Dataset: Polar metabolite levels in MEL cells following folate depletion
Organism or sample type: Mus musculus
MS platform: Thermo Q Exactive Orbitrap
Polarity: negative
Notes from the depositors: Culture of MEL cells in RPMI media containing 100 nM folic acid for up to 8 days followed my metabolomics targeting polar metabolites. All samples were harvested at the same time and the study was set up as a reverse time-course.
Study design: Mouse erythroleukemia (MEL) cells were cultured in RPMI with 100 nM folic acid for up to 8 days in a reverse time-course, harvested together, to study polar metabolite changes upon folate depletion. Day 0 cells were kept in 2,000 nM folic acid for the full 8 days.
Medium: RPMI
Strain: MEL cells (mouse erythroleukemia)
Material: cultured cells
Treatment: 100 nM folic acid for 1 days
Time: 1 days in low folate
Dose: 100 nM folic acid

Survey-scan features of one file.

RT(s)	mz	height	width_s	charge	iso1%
3	98.949	2.8e5	16	-	-
18	95.980	4.1e5	13	-	-
18	128.036	3.7e5	36	-	-
20	232.925	5.0e5	6	-	-
20	194.941	2.0e5	6	-	-
20	132.057	1.8e5	6	-	-
20	107.037	1.6e5	15	-	-
20	154.948	1.5e5	6	-	-
20	310.903	1.5e5	24	-	-
20	106.041	1.4e5	7	-	-
20	370.870	1.4e5	12	-	-
20	173.958	1.3e5	7	-	-
20	163.063	1.3e5	6	-	-
20	145.052	1.2e5	6	-	-
20	148.052	1.0e5	7	-	-
20	292.892	9.0e4	12	-	-
20	254.907	7.5e4	12	-	-
20	136.052	6.2e4	7	-	-
20	233.925	6.0e4	13	-	-
20	175.063	5.4e4	7	-	-
20	120.057	4.2e4	7	-	-
20	118.041	3.6e4	9	-	-
20	186.078	3.4e4	13	-	-
20	210.914	3.0e4	15	-	-
20	82.041	2.9e4	18	-	-
20	91.030	2.6e4	86	-	-
20	95.025	2.4e4	28	-	-
20	111.057	2.4e4	86	-	-
23	125.900	3.1e4	31	-	-
30	116.929	4.5e5	166	-	-
35	232.925	4.0e5	7	-	-
35	173.958	1.0e5	7	-	-
35	174.955	6.6e4	7	-	-
48	232.925	5.6e5	6	-	-
48	310.903	1.9e5	4	-	-
48	194.941	1.7e5	6	-	-
48	132.057	1.4e5	6	-	-
48	173.958	1.2e5	6	-	-
48	163.063	1.1e5	6	-	-
48	154.948	9.4e4	7	-	-
48	233.925	8.2e4	4	-	-
48	174.955	7.9e4	6	-	-
48	148.052	6.0e4	4	-	-
48	254.908	5.9e4	4	-	-
48	136.052	5.8e4	7	-	-
48	122.036	4.1e4	10	-	-
48	150.068	3.5e4	10	-	-
48	187.062	2.5e4	58	-	-
50	125.900	3.0e4	30	-	-
60	96.978	3.4e5	30	-	-
60	275.168	2.4e4	33	-	-
61	95.980	5.0e5	48	-	-
63	154.948	8.3e4	9	-	-
64	122.968	5.3e5	21	-	-
64	232.925	3.3e5	6	-	-
64	310.903	1.0e5	6	-	-
64	194.941	9.8e4	6	-	-
64	370.870	8.1e4	9	-	-
64	173.958	6.5e4	9	-	-
64	233.925	5.0e4	12	-	-
64	174.955	4.3e4	13	-	-
64	254.907	3.8e4	7	-	-
64	107.037	3.0e4	10	-	-
69	275.169	2.7e4	27	-	-
78	94.984	5.9e4	31	-	-
93	170.997	6.8e4	12	-	-
94	388.787	1.8e5	7	2	42
94	567.358	9.6e4	7	-	-
94	566.351	8.4e4	6	-	-
94	841.510	6.6e4	6	-	-
96	463.266	5.3e5	9	2	60
96	465.306	5.2e5	10	1	33
96	806.505	5.0e5	10	1	62
96	791.494	4.7e5	7	1	44
96	832.519	3.8e5	10	-	-
96	719.493	3.7e5	11	1	57
96	810.538	3.3e5	13	1	40
96	771.525	3.3e5	10	1	50
96	403.755	3.1e5	7	2	42
96	416.762	2.4e5	7	2	53
96	423.754	2.4e5	9	2	61
96	817.509	2.4e5	9	1	55
96	769.509	2.2e5	9	1	52
96	365.739	2.1e5	11	2	43
96	717.477	1.9e5	9	1	43
96	402.747	1.8e5	9	-	-
96	404.762	1.8e5	10	-	-
96	743.492	1.7e5	9	1	51
96	843.526	1.6e5	7	1	55
96	415.754	1.6e5	7	2	53
96	391.755	1.5e5	9	2	40
96	390.747	1.4e5	11	2	67
96	812.552	1.4e5	14	-	-
96	855.510	1.4e5	11	1	73
96	789.531	1.2e5	14	-	-
96	580.366	1.2e5	9	1	58
96	417.770	1.1e5	9	-	-
96	435.235	8.8e4	10	-	-
96	845.539	8.4e4	9	-	-
96	830.504	8.4e4	7	-	-
